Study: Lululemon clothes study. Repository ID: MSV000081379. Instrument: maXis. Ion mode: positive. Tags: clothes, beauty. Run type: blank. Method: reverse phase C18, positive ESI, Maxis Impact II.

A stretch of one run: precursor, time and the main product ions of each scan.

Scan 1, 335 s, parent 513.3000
467.263 : 100, 468.267 : 72, 513.303 : 62, 511.298 : 24, 511.343 : 23, 109.104 : 20, 125.060 : 17, 205.199 : 17, 330.163 : 17, 335.197 : 17, 460.283 : 17, 469.271 : 16, 233.082 : 15, 263.239 : 15, 301.092 : 15, 251.123 : 15, 211.034 : 14, 155.107 : 13, 245.075 : 13, 95.085 : 13, 127.118 : 13, 261.104 : 13, 173.128 : 13, 365.670 : 13, 401.230 : 13, 478.305 : 13, 195.102 : 12, 256.140 : 12, 279.166 : 12, 437.001 : 12, 443.310 : 12, 174.124 : 12, 293.251 : 12, 387.244 : 12, 209.083 : 12, 211.132 : 12

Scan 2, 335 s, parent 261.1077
261.111 : 100, 220.183 : 38, 225.170 : 30, 216.033 : 29, 245.153 : 26, 113.064 : 26, 243.211 : 26, 165.117 : 23, 174.011 : 22, 203.176 : 22, 93.069 : 21, 225.149 : 21, 191.026 : 18, 243.056 : 17, 243.161 : 17, 259.026 : 17, 175.074 : 16, 217.079 : 16, 168.081 : 15, 169.157 : 14, 120.001 : 5

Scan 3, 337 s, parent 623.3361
623.343 : 100, 435.229 : 50, 621.324 : 22, 283.082 : 19, 437.210 : 18, 385.107 : 17, 159.119 : 17, 209.115 : 16, 416.214 : 16, 620.379 : 16, 621.428 : 15, 289.162 : 14, 423.186 : 14, 621.339 : 14, 228.127 : 14, 259.132 : 13, 449.254 : 13, 616.788 : 12, 107.085 : 12, 127.070 : 12, 304.199 : 12, 337.063 : 12, 349.195 : 12, 361.697 : 12, 121.064 : 11, 225.059 : 11, 235.145 : 11, 319.193 : 11, 423.272 : 11, 330.206 : 11, 620.322 : 11, 262.141 : 11, 339.168 : 11, 490.293 : 11, 610.768 : 11, 101.058 : 10

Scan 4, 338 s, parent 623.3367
623.342 : 100, 621.329 : 23, 621.370 : 19, 349.962 : 13, 429.250 : 13, 435.235 : 11, 211.111 : 9, 620.307 : 9, 151.075 : 8, 178.130 : 8, 367.210 : 8, 451.197 : 8, 265.187 : 8, 407.291 : 8, 445.219 : 8, 588.111 : 8, 309.167 : 8, 311.217 : 8, 288.120 : 8, 315.157 : 8, 467.157 : 8, 479.289 : 8, 482.973 : 8, 531.337 : 8, 339.285 : 8, 587.361 : 8, 123.039 : 7, 290.111 : 7, 419.197 : 7, 608.855 : 7, 612.797 : 7, 96.104 : 7, 99.048 : 7, 169.123 : 7, 309.081 : 7, 378.934 : 7

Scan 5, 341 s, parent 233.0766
233.079 : 100, 179.003 : 19, 201.114 : 17, 129.056 : 16, 145.023 : 13, 193.101 : 13, 133.100 : 10

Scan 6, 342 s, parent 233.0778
233.080 : 100, 178.067 : 19, 190.091 : 18, 222.048 : 18, 158.072 : 15, 97.063 : 12

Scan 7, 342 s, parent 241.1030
241.103 : 100, 113.056 : 33, 165.084 : 29, 211.010 : 29, 167.021 : 26, 206.196 : 25, 223.210 : 25, 225.188 : 25, 205.193 : 24, 157.152 : 19, 223.139 : 18, 181.155 : 17, 165.809 : 14

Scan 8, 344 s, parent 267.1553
267.158 : 100, 251.202 : 22, 153.135 : 21, 250.148 : 20, 163.150 : 19, 246.139 : 18, 233.122 : 17, 232.147 : 16, 93.069 : 16, 125.060 : 15, 155.102 : 15, 225.101 : 15, 249.233 : 14, 135.121 : 14, 109.092 : 13, 251.258 : 13, 251.170 : 13, 249.141 : 11, 230.929 : 8

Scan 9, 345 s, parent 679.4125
679.418 : 100, 677.375 : 20, 351.115 : 15, 677.423 : 14, 491.316 : 11, 334.174 : 9, 396.199 : 8, 381.238 : 7, 435.250 : 7, 661.479 : 7, 133.107 : 7, 279.143 : 7, 537.323 : 7, 229.119 : 7, 245.153 : 7, 209.155 : 7, 244.088 : 7, 279.222 : 7, 179.108 : 6, 241.159 : 6, 287.158 : 6, 449.322 : 6, 677.304 : 6, 247.159 : 6, 290.207 : 6, 295.229 : 6, 365.131 : 6, 293.176 : 6, 433.200 : 6, 510.297 : 6, 109.098 : 6, 260.091 : 6, 345.236 : 6, 592.351 : 6, 658.428 : 6, 234.081 : 6

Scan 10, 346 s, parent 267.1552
267.158 : 100, 155.112 : 30, 121.099 : 24, 196.063 : 22, 223.202 : 22, 161.094 : 21, 186.091 : 20, 233.192 : 19, 251.205 : 19, 109.063 : 15, 151.147 : 15, 236.078 : 15, 237.079 : 15, 93.071 : 14, 125.129 : 14, 149.131 : 13, 116.990 : 12, 185.881 : 12, 213.052 : 12, 142.048 : 11, 162.063 : 11, 185.119 : 11, 249.113 : 11, 251.246 : 11, 251.138 : 10, 247.068 : 10, 179.070 : 9

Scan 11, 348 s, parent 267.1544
267.156 : 100, 249.150 : 32, 228.149 : 29, 99.028 : 28, 249.109 : 25, 197.070 : 25, 98.984 : 24, 149.106 : 23, 232.938 : 23, 205.178 : 22, 97.102 : 20, 181.090 : 20, 165.124 : 20, 233.151 : 20, 163.111 : 17, 225.237 : 17, 251.198 : 17, 237.133 : 16, 121.101 : 15, 248.076 : 14, 191.061 : 14, 203.053 : 14, 250.113 : 12, 243.089 : 11, 97.025 : 7, 221.161 : 6, 156.817 : 4

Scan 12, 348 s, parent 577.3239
357.207 : 100, 275.124 : 97, 293.200 : 85, 421.245 : 82, 575.362 : 76, 437.207 : 73, 574.345 : 70, 452.267 : 62, 575.332 : 62, 314.283 : 59, 181.090 : 56, 189.123 : 56, 101.022 : 53, 109.054 : 53, 533.178 : 53, 135.113 : 52, 307.137 : 52, 282.134 : 50, 339.189 : 50, 218.116 : 48, 227.124 : 48, 309.112 : 48, 339.233 : 48, 111.068 : 47, 219.100 : 47, 245.040 : 47, 338.123 : 47, 387.172 : 47, 153.091 : 45, 225.100 : 45, 337.233 : 45, 122.078 : 44, 171.096 : 44, 183.116 : 44, 215.103 : 44, 390.183 : 44

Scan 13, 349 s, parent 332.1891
149.056 : 100, 267.084 : 50, 275.084 : 47, 201.173 : 45, 314.192 : 45, 111.114 : 42, 150.061 : 42, 246.142 : 42, 280.234 : 41, 105.032 : 38, 109.100 : 38, 183.132 : 38, 249.100 : 38, 259.243 : 38, 285.082 : 38, 313.265 : 38, 107.081 : 35, 201.128 : 35, 237.222 : 35, 289.179 : 35, 249.194 : 33, 297.178 : 33, 170.124 : 32, 295.214 : 32, 155.042 : 29, 215.009 : 29, 227.049 : 29, 189.101 : 27, 297.209 : 27, 313.205 : 27, 325.669 : 27, 310.950 : 26, 315.203 : 24, 161.073 : 20, 173.129 : 18, 247.995 : 15

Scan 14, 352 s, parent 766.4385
766.437 : 100, 763.443 : 86, 764.429 : 67, 351.179 : 57, 577.320 : 47, 199.102 : 41, 635.868 : 41, 212.113 : 39, 393.147 : 39, 349.175 : 38, 453.203 : 38, 459.248 : 37, 606.303 : 37, 585.318 : 36, 186.130 : 35, 421.214 : 35, 466.282 : 35, 164.071 : 34, 173.079 : 34, 249.040 : 34, 266.114 : 34, 187.115 : 33, 678.377 : 33, 710.444 : 33, 763.398 : 33, 201.139 : 32, 365.086 : 32, 465.244 : 32, 257.038 : 31, 287.069 : 31, 301.104 : 31, 308.165 : 31, 481.297 : 31, 570.314 : 31, 286.984 : 29, 333.168 : 29

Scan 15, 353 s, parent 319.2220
319.225 : 100, 300.248 : 12, 193.173 : 12, 301.213 : 12, 168.093 : 11, 249.225 : 11, 296.214 : 11, 186.998 : 11, 287.180 : 10, 303.216 : 10, 115.081 : 10, 107.085 : 9, 295.155 : 9, 259.092 : 7, 274.153 : 7, 277.205 : 7, 153.126 : 7, 232.146 : 7, 285.246 : 6, 317.189 : 6, 245.180 : 6, 273.217 : 6, 301.377 : 6, 316.278 : 5

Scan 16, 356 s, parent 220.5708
105.033 : 100, 209.065 : 98, 197.015 : 44, 215.020 : 37, 179.009 : 34, 210.069 : 32, 165.052 : 26, 211.114 : 26, 160.990 : 25, 203.052 : 21, 178.117 : 21, 118.065 : 20, 183.998 : 19, 106.037 : 18, 113.056 : 17, 197.045 : 17, 161.989 : 14, 202.851 : 14, 196.043 : 10, 174.065 : 8, 98.064 : 5

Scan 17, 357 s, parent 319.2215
319.221 : 100, 263.063 : 22, 115.083 : 21, 289.117 : 20, 239.060 : 19, 297.683 : 19, 278.194 : 18, 190.091 : 17, 221.061 : 17, 292.149 : 16, 150.972 : 16, 125.093 : 15, 301.173 : 14, 193.120 : 14, 93.068 : 12, 123.083 : 12, 300.237 : 12, 154.123 : 11, 232.902 : 11, 241.032 : 11, 181.052 : 10, 273.089 : 9, 281.078 : 7, 194.993 : 3

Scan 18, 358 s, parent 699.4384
699.445 : 100, 697.432 : 16, 511.336 : 11, 697.393 : 9, 263.076 : 8, 681.422 : 6, 327.317 : 6, 413.234 : 6, 681.358 : 6, 596.271 : 6, 665.406 : 6, 315.111 : 5, 653.445 : 5, 184.071 : 5, 194.171 : 5, 454.209 : 5, 547.767 : 5, 163.070 : 5, 366.149 : 5, 512.347 : 5, 650.292 : 5, 205.133 : 5, 360.259 : 5, 496.374 : 5, 595.298 : 5, 693.377 : 5, 301.087 : 4, 475.726 : 4, 634.394 : 4, 682.383 : 4, 171.094 : 4, 217.193 : 4, 343.154 : 4, 361.161 : 4, 433.240 : 4, 137.132 : 4

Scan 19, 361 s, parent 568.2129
149.059 : 100, 193.086 : 61, 342.103 : 49, 341.102 : 45, 565.301 : 38, 463.260 : 36, 145.109 : 30, 377.177 : 30, 235.135 : 28, 253.110 : 28, 540.238 : 28, 341.140 : 27, 341.067 : 27, 265.222 : 26, 311.206 : 25, 566.369 : 25, 187.135 : 24, 250.157 : 24, 142.076 : 24, 227.174 : 24, 269.158 : 24, 535.289 : 24, 549.320 : 24, 561.287 : 24, 127.072 : 23, 166.055 : 23, 565.532 : 23, 193.123 : 22, 370.721 : 22, 429.229 : 22, 471.241 : 22, 285.163 : 21, 287.093 : 21, 379.193 : 21, 565.367 : 21, 389.233 : 21

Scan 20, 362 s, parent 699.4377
163.074 : 100, 697.427 : 61, 343.156 : 53, 699.439 : 51, 696.432 : 37, 344.160 : 25, 513.251 : 22, 137.137 : 20, 545.356 : 19, 153.089 : 18, 117.091 : 18, 110.982 : 17, 227.127 : 17, 235.178 : 17, 527.351 : 17, 681.407 : 17, 164.085 : 17, 282.148 : 17, 353.705 : 17, 203.059 : 16, 389.198 : 16, 492.341 : 16, 367.149 : 15, 160.995 : 15, 293.206 : 15, 335.233 : 14, 361.241 : 14, 365.131 : 14, 365.696 : 14, 628.774 : 14, 678.425 : 14, 253.216 : 14, 549.223 : 14, 680.372 : 13, 213.113 : 13, 335.139 : 13

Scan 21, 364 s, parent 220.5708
105.033 : 100, 215.024 : 88, 197.015 : 36, 209.064 : 25, 105.051 : 16, 209.042 : 15, 107.048 : 14, 160.996 : 13, 202.012 : 13, 106.037 : 13, 218.073 : 12, 175.111 : 12, 198.015 : 12, 112.993 : 11, 104.985 : 10, 176.103 : 10, 166.957 : 9, 219.035 : 9, 179.002 : 9, 203.181 : 9, 201.046 : 8, 163.073 : 8, 194.024 : 8, 151.146 : 7, 157.054 : 7, 171.981 : 7, 191.059 : 7, 216.024 : 7, 218.028 : 6

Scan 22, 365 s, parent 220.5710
105.034 : 100, 215.022 : 48, 197.010 : 25, 160.991 : 23, 178.999 : 21, 163.075 : 12, 187.134 : 11, 173.000 : 11, 209.059 : 9, 136.978 : 8, 147.982 : 8, 164.084 : 8, 216.023 : 8, 218.065 : 8, 106.045 : 8, 217.026 : 8, 219.031 : 8, 201.190 : 7, 180.003 : 7, 105.059 : 6, 211.032 : 6, 178.077 : 6, 198.019 : 6, 209.027 : 6, 217.073 : 5, 215.140 : 5, 212.993 : 4, 106.889 : 3

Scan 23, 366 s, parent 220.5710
105.033 : 100, 215.023 : 53, 197.009 : 39, 209.063 : 21, 179.001 : 14, 160.993 : 13, 163.076 : 12, 152.049 : 10, 218.072 : 10, 205.141 : 9, 209.189 : 9, 157.077 : 8, 177.047 : 8, 106.036 : 7, 200.065 : 7, 200.978 : 7, 147.990 : 6, 161.101 : 5, 216.021 : 5, 165.078 : 4, 198.014 : 4, 191.059 : 4

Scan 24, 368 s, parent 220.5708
105.034 : 100, 215.021 : 57, 209.069 : 37, 197.009 : 34, 106.037 : 21, 160.992 : 20, 200.059 : 18, 214.994 : 16, 219.014 : 16, 112.991 : 16, 218.073 : 14, 198.016 : 13, 179.002 : 12, 193.137 : 12, 205.042 : 11, 133.018 : 11, 113.058 : 11, 163.073 : 10, 191.048 : 10, 114.062 : 9, 125.082 : 8, 165.027 : 8, 178.109 : 8, 195.979 : 8, 162.098 : 7, 193.054 : 7, 216.994 : 6, 212.982 : 6, 152.971 : 5

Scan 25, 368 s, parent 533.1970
362.129 : 100, 105.032 : 38, 163.075 : 32, 521.150 : 29, 503.138 : 28, 399.109 : 26, 381.101 : 19, 363.134 : 18, 531.357 : 16, 504.140 : 15, 106.035 : 14, 301.107 : 13, 364.127 : 13, 179.003 : 13, 245.139 : 13, 203.116 : 12, 496.343 : 10, 157.100 : 9, 160.993 : 9, 99.076 : 9, 400.117 : 9, 200.068 : 8, 237.036 : 8, 136.050 : 8, 201.025 : 8, 423.255 : 8, 481.281 : 8, 505.146 : 8, 365.139 : 8, 382.107 : 8, 399.038 : 8, 408.329 : 8, 109.067 : 7, 258.071 : 7, 337.058 : 7, 384.681 : 7

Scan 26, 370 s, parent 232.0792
105.034 : 100, 197.010 : 66, 215.024 : 66, 163.077 : 41, 179.005 : 40, 160.987 : 38, 218.069 : 36, 209.070 : 33, 157.052 : 31, 106.035 : 28, 165.079 : 28, 128.995 : 25, 209.025 : 25, 219.011 : 25, 211.034 : 24, 201.058 : 23, 84.962 : 22, 216.028 : 20, 227.035 : 20, 161.997 : 19, 214.978 : 19, 194.044 : 17, 217.023 : 15, 199.024 : 13, 114.049 : 12, 215.194 : 11

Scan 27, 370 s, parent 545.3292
401.215 : 100, 357.228 : 84, 227.124 : 83, 383.207 : 74, 213.114 : 73, 527.324 : 58, 365.134 : 56, 402.221 : 48, 371.243 : 41, 358.232 : 33, 372.239 : 32, 362.141 : 29, 527.378 : 29, 290.098 : 28, 522.278 : 28, 121.068 : 27, 164.077 : 27, 163.079 : 25, 177.114 : 25, 307.274 : 25, 405.256 : 25, 531.797 : 25, 109.079 : 24, 452.180 : 24, 527.429 : 24, 529.331 : 24, 277.176 : 23, 371.216 : 23, 175.095 : 22, 199.030 : 22, 224.169 : 22, 373.199 : 22, 89.059 : 22, 183.138 : 22, 372.272 : 22, 456.250 : 22

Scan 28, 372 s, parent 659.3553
365.135 : 100, 333.166 : 60, 315.246 : 55, 657.382 : 54, 657.430 : 52, 137.138 : 50, 245.128 : 47, 657.391 : 46, 497.313 : 43, 583.124 : 38, 637.700 : 38, 639.704 : 38, 87.050 : 36, 641.426 : 36, 397.235 : 35, 587.345 : 35, 317.155 : 34, 173.133 : 33, 247.215 : 33, 548.305 : 33, 164.144 : 32, 357.226 : 32, 129.058 : 31, 223.160 : 31, 295.188 : 31, 503.794 : 31, 239.292 : 30, 327.181 : 30, 544.362 : 30, 199.083 : 29, 447.311 : 29, 574.391 : 29, 179.081 : 28, 307.225 : 28, 366.136 : 28, 107.076 : 27

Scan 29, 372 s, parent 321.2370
319.221 : 100, 207.129 : 62, 241.057 : 60, 173.051 : 57, 237.144 : 57, 145.016 : 55, 95.082 : 53, 139.075 : 53, 235.179 : 53, 125.036 : 51, 263.119 : 47, 285.073 : 47, 299.146 : 43, 279.172 : 40, 121.014 : 38

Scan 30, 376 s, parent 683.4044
683.411 : 100, 681.430 : 19, 451.229 : 14, 680.928 : 12, 680.401 : 9, 177.112 : 9, 221.137 : 9, 133.084 : 8, 407.201 : 8, 209.117 : 7, 497.320 : 7, 292.232 : 7, 224.760 : 6, 407.228 : 6, 681.640 : 6, 89.066 : 6, 248.208 : 6, 291.234 : 6, 681.373 : 6, 398.223 : 6, 431.315 : 6, 153.094 : 5, 247.206 : 5, 496.263 : 5, 501.191 : 5, 566.674 : 5, 111.066 : 5, 111.116 : 5, 314.118 : 5, 149.090 : 5, 223.131 : 5, 375.194 : 5, 680.304 : 5, 131.066 : 5, 161.096 : 5, 286.112 : 5

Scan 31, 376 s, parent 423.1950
423.201 : 100, 405.302 : 18, 181.088 : 17, 251.201 : 16, 160.044 : 15, 367.142 : 15, 405.208 : 14, 243.049 : 14, 269.040 : 14, 121.064 : 12, 281.112 : 12, 207.134 : 11, 297.251 : 11, 305.715 : 11, 267.126 : 11, 379.255 : 11, 382.271 : 11, 143.070 : 11, 161.135 : 11, 175.146 : 11, 245.065 : 11, 295.156 : 11, 421.316 : 11, 219.091 : 10, 263.067 : 10, 419.221 : 10, 249.182 : 10, 345.132 : 10, 370.196 : 10, 111.119 : 9, 215.147 : 9, 217.155 : 9, 421.194 : 9, 182.140 : 9, 279.208 : 9, 421.256 : 9

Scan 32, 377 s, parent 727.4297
727.434 : 100, 469.353 : 35, 725.444 : 31, 724.429 : 23, 724.949 : 19, 570.340 : 17, 360.218 : 15, 682.441 : 15, 366.142 : 15, 700.887 : 15, 193.124 : 14, 365.133 : 14, 387.237 : 14, 538.222 : 14, 245.134 : 13, 312.177 : 13, 165.099 : 13, 500.295 : 13, 169.086 : 12, 556.743 : 12, 186.082 : 12, 235.151 : 12, 419.240 : 12, 144.075 : 11, 438.671 : 11, 558.352 : 11, 223.075 : 11, 377.249 : 11, 470.356 : 11, 598.345 : 11, 677.337 : 11, 723.970 : 11, 132.089 : 11, 177.117 : 11, 325.227 : 11, 335.255 : 11

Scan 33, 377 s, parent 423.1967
423.202 : 100, 125.058 : 20, 405.231 : 18, 187.151 : 16, 254.078 : 15, 367.139 : 15, 81.068 : 15, 339.215 : 14, 402.222 : 14, 141.050 : 14, 308.038 : 14, 421.264 : 14, 117.089 : 14, 175.952 : 13, 277.212 : 13, 311.225 : 13, 421.229 : 13, 217.187 : 13, 245.220 : 13, 287.194 : 13, 139.105 : 12, 95.083 : 12, 233.149 : 12, 335.138 : 12, 385.243 : 12, 85.106 : 11, 110.105 : 11, 205.084 : 11, 86.100 : 11, 113.058 : 11, 121.061 : 11, 127.108 : 11, 143.067 : 11, 183.105 : 11, 229.167 : 11, 245.030 : 11

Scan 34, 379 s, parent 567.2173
567.218 : 100, 347.107 : 15, 565.344 : 12, 446.189 : 10, 353.266 : 9, 277.096 : 8, 348.107 : 8, 378.127 : 8, 167.059 : 7, 254.097 : 7, 337.285 : 7, 564.291 : 7, 393.211 : 7, 395.263 : 7, 419.282 : 7, 457.304 : 7, 347.142 : 6, 404.153 : 6, 564.905 : 6, 289.155 : 6, 293.120 : 6, 534.513 : 6, 551.371 : 6, 212.109 : 6, 231.134 : 6, 321.127 : 6, 338.105 : 6, 385.204 : 6, 146.063 : 6, 147.085 : 6, 389.232 : 6, 494.733 : 6, 547.384 : 6, 564.355 : 6, 189.019 : 5, 343.147 : 5

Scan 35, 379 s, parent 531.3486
529.320 : 100, 513.347 : 63, 227.126 : 59, 107.085 : 55, 369.224 : 43, 234.083 : 37, 155.109 : 34, 189.112 : 34, 387.235 : 33, 204.103 : 32, 366.199 : 30, 125.096 : 29, 239.128 : 29, 313.192 : 29, 109.103 : 27, 200.096 : 27, 335.123 : 27, 415.260 : 27, 414.253 : 26, 171.078 : 26, 221.073 : 26, 267.155 : 26, 332.667 : 26, 153.045 : 25, 334.125 : 25, 137.090 : 24, 173.139 : 24, 379.216 : 24, 463.256 : 24, 133.075 : 23, 328.252 : 23, 479.312 : 23, 193.123 : 22, 432.209 : 22, 497.439 : 22, 528.750 : 22

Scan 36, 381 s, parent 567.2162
567.220 : 100, 565.339 : 28, 347.112 : 25, 565.373 : 22, 227.112 : 12, 465.766 : 12, 565.299 : 10, 159.090 : 10, 252.119 : 10, 445.310 : 10, 371.702 : 9, 259.159 : 9, 267.018 : 9, 289.137 : 9, 459.755 : 9, 253.151 : 9, 512.239 : 9, 519.295 : 9, 564.369 : 9, 421.224 : 8, 432.228 : 8, 523.287 : 8, 118.082 : 8, 319.220 : 8, 191.141 : 7, 233.077 : 7, 261.183 : 7, 283.078 : 7, 348.108 : 7, 363.148 : 7, 386.275 : 7, 393.238 : 7, 299.151 : 7, 316.232 : 7, 532.442 : 7, 279.170 : 7

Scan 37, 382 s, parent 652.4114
184.070 : 100, 652.415 : 75, 337.102 : 47, 319.227 : 41, 650.422 : 36, 219.098 : 31, 245.070 : 31, 243.175 : 31, 215.146 : 30, 237.105 : 30, 285.168 : 30, 356.206 : 30, 636.354 : 29, 649.390 : 29, 257.060 : 28, 359.162 : 28, 228.127 : 27, 368.098 : 27, 187.096 : 26, 345.200 : 26, 487.256 : 26, 123.043 : 25, 211.096 : 25, 353.228 : 25, 477.316 : 25, 519.258 : 25, 327.175 : 25, 355.263 : 25, 363.208 : 25, 640.354 : 25, 421.240 : 24, 431.260 : 24, 465.296 : 24, 637.575 : 24, 190.167 : 23, 205.192 : 23

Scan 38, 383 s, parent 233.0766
233.078 : 100, 231.021 : 18, 221.078 : 15, 175.147 : 12, 215.015 : 12, 156.885 : 9

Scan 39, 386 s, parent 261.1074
261.111 : 100, 179.107 : 27, 243.211 : 25, 113.058 : 23, 199.108 : 23, 189.041 : 20, 209.155 : 16, 109.058 : 14

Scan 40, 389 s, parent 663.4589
663.464 : 100, 184.073 : 78, 661.446 : 16, 661.395 : 9, 199.156 : 9, 367.287 : 9, 454.345 : 9, 551.433 : 9, 543.316 : 8, 365.137 : 8, 419.221 : 8, 398.263 : 8, 502.372 : 8, 547.395 : 7, 656.738 : 7, 219.141 : 7, 207.083 : 7, 355.182 : 7, 385.220 : 7, 483.381 : 7, 85.066 : 7, 185.081 : 7, 234.129 : 7, 255.133 : 7, 260.239 : 7, 357.276 : 7, 361.228 : 7, 365.335 : 7, 389.186 : 7, 447.091 : 7, 642.294 : 7, 252.190 : 6, 365.267 : 6, 660.375 : 6, 225.112 : 6, 335.255 : 6
